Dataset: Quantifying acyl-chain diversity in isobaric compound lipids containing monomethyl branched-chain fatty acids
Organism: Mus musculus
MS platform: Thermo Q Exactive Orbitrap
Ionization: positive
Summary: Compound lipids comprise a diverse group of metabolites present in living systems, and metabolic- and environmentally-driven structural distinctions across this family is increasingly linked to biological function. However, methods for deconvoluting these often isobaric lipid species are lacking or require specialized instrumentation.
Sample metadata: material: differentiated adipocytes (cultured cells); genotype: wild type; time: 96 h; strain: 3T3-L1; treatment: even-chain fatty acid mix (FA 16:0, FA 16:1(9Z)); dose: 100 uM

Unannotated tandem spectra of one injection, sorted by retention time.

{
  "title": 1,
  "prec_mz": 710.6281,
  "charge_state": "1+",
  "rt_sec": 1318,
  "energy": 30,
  "peaks": [[57.070, 6], [74.096, 100], [92.008, 1]]
}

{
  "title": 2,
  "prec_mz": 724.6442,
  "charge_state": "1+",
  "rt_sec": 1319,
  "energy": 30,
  "peaks": [[71.085, 5], [88.112, 100]]
}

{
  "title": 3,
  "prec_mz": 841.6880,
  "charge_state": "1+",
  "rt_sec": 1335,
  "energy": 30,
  "peaks": [[69.070, 18], [74.096, 30], [88.112, 33], [92.008, 23], [184.072, 56], [206.131, 22], [215.145, 24], [241.868, 20], [372.817, 23], [531.956, 26], [562.179, 33], [587.468, 40], [645.886, 21], [695.371, 24], [696.742, 23], [745.975, 24], [841.688, 100]]
}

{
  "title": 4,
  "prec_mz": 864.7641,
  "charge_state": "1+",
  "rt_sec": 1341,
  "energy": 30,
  "peaks": [[74.096, 39], [102.128, 100], [128.160, 32], [207.219, 42], [240.852, 38], [362.090, 39], [368.044, 42], [500.495, 39], [512.715, 52], [517.250, 44], [602.328, 39], [732.046, 37], [754.430, 41]]
}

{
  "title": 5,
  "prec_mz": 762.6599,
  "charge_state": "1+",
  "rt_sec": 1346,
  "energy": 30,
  "peaks": [[57.036, 39], [92.009, 100], [109.993, 50], [594.469, 67]]
}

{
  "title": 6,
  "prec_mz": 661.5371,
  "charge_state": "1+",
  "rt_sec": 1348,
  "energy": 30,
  "peaks": [[71.085, 16], [92.007, 40], [92.898, 12], [95.085, 13], [99.080, 12], [158.035, 12], [182.878, 12], [383.316, 29], [405.297, 22], [411.351, 22], [523.469, 38], [622.328, 13], [661.542, 100]]
}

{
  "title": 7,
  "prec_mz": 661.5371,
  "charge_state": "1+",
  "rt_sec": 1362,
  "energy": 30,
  "peaks": [[50.965, 8], [57.070, 22], [71.049, 22], [71.085, 18], [78.069, 9], [81.070, 13], [83.086, 14], [85.101, 15], [92.007, 17], [92.013, 21], [95.085, 12], [180.017, 12], [383.315, 32], [405.295, 25], [551.504, 32], [573.482, 26], [661.541, 100]]
}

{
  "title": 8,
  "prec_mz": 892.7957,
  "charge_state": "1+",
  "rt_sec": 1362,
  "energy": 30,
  "peaks": [[74.097, 100], [88.112, 68], [96.868, 39], [133.901, 42], [197.059, 44], [224.848, 53], [407.720, 46], [496.369, 40], [553.809, 42], [729.854, 49], [884.944, 53]]
}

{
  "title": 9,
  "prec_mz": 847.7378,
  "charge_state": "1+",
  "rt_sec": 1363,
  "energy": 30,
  "peaks": [[67.054, 26], [69.070, 38], [81.070, 33], [83.085, 29], [92.007, 52], [92.011, 33], [95.085, 73], [97.101, 30], [109.101, 31], [135.117, 42], [237.219, 40], [549.489, 45], [575.500, 100]]
}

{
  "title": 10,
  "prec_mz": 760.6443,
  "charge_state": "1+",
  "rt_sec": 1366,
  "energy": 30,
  "peaks": [[57.070, 60], [67.054, 97], [69.070, 70], [80.948, 40], [81.070, 97], [83.085, 84], [85.101, 34], [93.069, 35], [95.085, 98], [97.101, 66], [109.101, 58], [121.101, 100], [135.116, 34], [184.073, 51], [489.391, 59], [501.926, 34], [526.285, 43], [547.468, 88]]
}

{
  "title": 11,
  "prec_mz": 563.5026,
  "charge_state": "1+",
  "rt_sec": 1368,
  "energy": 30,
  "peaks": [[54.006, 27], [57.070, 28], [69.070, 41], [71.085, 32], [81.070, 52], [83.085, 68], [92.011, 30], [95.085, 56], [109.102, 30], [123.117, 36], [248.019, 31], [265.109, 28], [482.419, 30], [563.507, 100]]
}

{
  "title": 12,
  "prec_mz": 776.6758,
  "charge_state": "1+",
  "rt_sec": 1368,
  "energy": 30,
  "peaks": [[92.007, 100], [92.011, 84], [175.943, 67], [508.585, 89]]
}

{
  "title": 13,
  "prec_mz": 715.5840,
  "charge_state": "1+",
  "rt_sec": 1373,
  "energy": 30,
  "peaks": [[67.054, 9], [71.085, 17], [81.070, 12], [85.101, 9], [92.012, 22], [95.086, 16], [141.162, 11], [170.817, 9], [272.081, 10], [276.048, 9], [461.354, 12], [465.393, 24], [487.267, 9], [487.377, 21], [543.438, 15], [600.760, 10], [695.075, 10], [715.587, 100]]
}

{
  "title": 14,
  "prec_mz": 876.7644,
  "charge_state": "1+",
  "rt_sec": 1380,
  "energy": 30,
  "peaks": [[67.054, 46], [69.070, 62], [83.085, 48], [88.112, 50], [92.008, 100], [95.085, 61], [102.975, 28], [109.101, 32], [121.101, 45], [135.116, 43], [338.663, 29], [354.703, 32], [482.774, 34], [563.497, 84], [575.498, 36], [603.500, 55], [605.510, 49], [817.829, 32]]
}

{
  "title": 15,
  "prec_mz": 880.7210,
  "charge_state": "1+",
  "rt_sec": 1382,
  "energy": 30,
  "peaks": [[67.054, 51], [69.070, 66], [81.070, 57], [83.085, 57], [88.112, 28], [92.010, 93], [95.085, 82], [97.101, 28], [109.101, 100], [135.116, 35], [144.160, 31], [243.121, 26], [312.965, 26], [346.290, 26], [395.103, 27], [465.353, 38], [482.688, 30]]
}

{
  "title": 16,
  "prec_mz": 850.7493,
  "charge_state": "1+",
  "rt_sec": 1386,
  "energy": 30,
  "peaks": [[69.070, 48], [81.070, 73], [88.112, 96], [92.007, 81], [93.070, 57], [95.086, 73], [110.137, 39], [170.936, 38], [215.072, 41], [353.023, 39], [370.230, 38], [550.493, 49], [554.973, 46], [563.499, 51], [577.489, 100], [663.372, 46], [704.964, 42], [718.305, 52]]
}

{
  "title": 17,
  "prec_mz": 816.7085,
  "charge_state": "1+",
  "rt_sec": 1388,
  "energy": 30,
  "peaks": [[56.941, 66], [84.331, 73], [455.439, 100], [805.551, 93]]
}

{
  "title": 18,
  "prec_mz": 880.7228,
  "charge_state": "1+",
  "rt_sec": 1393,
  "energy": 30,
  "peaks": [[67.054, 72], [81.070, 88], [83.085, 40], [85.101, 42], [92.011, 99], [95.085, 92], [97.101, 62], [107.007, 36], [109.101, 100], [121.101, 47], [311.253, 39], [342.184, 38], [420.012, 39], [434.971, 55], [465.351, 44], [467.267, 47], [597.035, 43], [784.199, 42]]
}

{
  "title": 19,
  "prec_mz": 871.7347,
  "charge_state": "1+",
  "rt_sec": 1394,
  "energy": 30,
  "peaks": [[67.054, 12], [67.911, 12], [74.096, 15], [81.070, 16], [85.101, 17], [92.012, 43], [95.085, 29], [109.101, 14], [135.117, 20], [176.793, 15], [180.026, 13], [273.902, 14], [295.221, 16], [462.317, 14], [615.500, 25], [871.726, 100]]
}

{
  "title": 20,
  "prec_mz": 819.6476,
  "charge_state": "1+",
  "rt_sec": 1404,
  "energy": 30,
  "peaks": [[60.081, 95], [66.900, 25], [67.054, 28], [71.987, 28], [73.078, 28], [81.070, 33], [92.006, 25], [92.011, 97], [119.022, 25], [160.910, 26], [338.103, 28], [565.424, 45], [600.437, 35], [819.638, 100]]
}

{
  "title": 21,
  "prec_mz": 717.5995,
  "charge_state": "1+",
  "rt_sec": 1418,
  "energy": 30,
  "peaks": [[57.070, 24], [71.085, 21], [81.070, 20], [92.009, 22], [92.014, 14], [109.101, 22], [123.117, 21], [277.002, 19], [353.929, 20], [394.875, 20], [439.376, 37], [551.506, 21], [573.476, 23], [717.605, 100]]
}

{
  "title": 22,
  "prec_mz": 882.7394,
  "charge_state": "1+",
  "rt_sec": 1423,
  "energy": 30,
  "peaks": [[67.054, 63], [69.070, 58], [81.070, 84], [83.085, 71], [92.006, 58], [92.012, 87], [93.070, 40], [95.085, 100], [101.085, 31], [103.083, 33], [109.101, 92], [400.937, 31], [400.993, 33], [575.763, 46]]
}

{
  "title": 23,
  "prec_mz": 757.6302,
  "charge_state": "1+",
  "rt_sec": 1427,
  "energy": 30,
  "peaks": [[57.070, 29], [69.069, 16], [71.085, 28], [81.069, 17], [85.101, 15], [92.007, 31], [92.012, 26], [95.086, 31], [95.106, 13], [135.117, 13], [203.790, 13], [291.896, 14], [503.412, 20], [557.445, 18], [757.634, 100]]
}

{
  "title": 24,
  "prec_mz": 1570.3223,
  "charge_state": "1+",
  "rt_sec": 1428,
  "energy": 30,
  "peaks": [[110.163, 4], [114.755, 5], [131.730, 5], [164.526, 5], [199.341, 6], [204.069, 6], [342.412, 8], [343.883, 7], [371.937, 9], [430.046, 9], [533.454, 9], [555.442, 15], [610.027, 9], [783.644, 55], [784.654, 61], [809.659, 100], [810.666, 78], [1476.979, 11]]
}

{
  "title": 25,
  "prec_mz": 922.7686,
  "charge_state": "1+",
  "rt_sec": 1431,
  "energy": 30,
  "peaks": [[67.054, 91], [69.070, 51], [74.096, 84], [81.070, 62], [83.085, 42], [92.007, 100], [92.013, 45], [95.085, 57], [100.000, 38], [109.101, 82], [121.101, 39], [177.899, 39], [223.105, 40], [404.696, 42], [412.005, 43], [743.627, 46], [838.303, 48], [888.288, 41]]
}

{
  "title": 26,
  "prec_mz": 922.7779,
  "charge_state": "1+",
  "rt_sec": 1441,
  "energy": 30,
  "peaks": [[67.054, 100], [81.070, 69], [92.006, 92], [95.085, 53], [109.101, 88], [123.116, 47], [174.144, 44], [179.849, 58], [493.387, 58], [583.197, 56], [625.167, 54]]
}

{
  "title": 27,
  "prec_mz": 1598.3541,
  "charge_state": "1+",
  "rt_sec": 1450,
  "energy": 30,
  "peaks": [[140.729, 3], [155.691, 3], [198.924, 4], [199.020, 4], [295.477, 5], [354.586, 5], [358.114, 5], [402.659, 5], [411.974, 5], [543.439, 11], [547.470, 17], [548.478, 8], [569.453, 27], [570.460, 6], [797.660, 66], [798.668, 57], [823.679, 100], [824.681, 96]]
}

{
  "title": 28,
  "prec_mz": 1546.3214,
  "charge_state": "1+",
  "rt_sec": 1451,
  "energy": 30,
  "peaks": [[143.968, 15], [265.048, 12], [355.329, 13], [362.224, 13], [510.063, 15], [521.456, 15], [771.646, 59], [772.645, 53], [797.660, 71], [798.660, 100], [849.650, 14], [1052.991, 15], [1157.718, 15], [1186.933, 18]]
}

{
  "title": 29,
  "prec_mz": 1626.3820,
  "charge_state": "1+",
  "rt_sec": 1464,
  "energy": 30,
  "peaks": [[156.814, 4], [270.930, 5], [311.820, 6], [415.083, 6], [483.715, 7], [533.929, 6], [547.469, 11], [557.454, 9], [561.492, 9], [569.454, 11], [583.470, 17], [584.475, 12], [611.932, 6], [695.929, 7], [811.678, 66], [812.678, 57], [837.689, 73], [838.702, 100]]
}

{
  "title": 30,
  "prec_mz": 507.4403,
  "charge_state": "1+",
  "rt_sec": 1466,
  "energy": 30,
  "peaks": [[55.054, 24], [57.070, 68], [67.054, 46], [69.070, 44], [71.085, 48], [81.070, 43], [83.085, 61], [85.101, 44], [92.008, 29], [95.085, 72], [97.101, 52], [109.101, 52], [121.100, 47], [288.224, 23], [308.351, 23], [369.872, 23], [415.783, 23], [507.443, 100]]
}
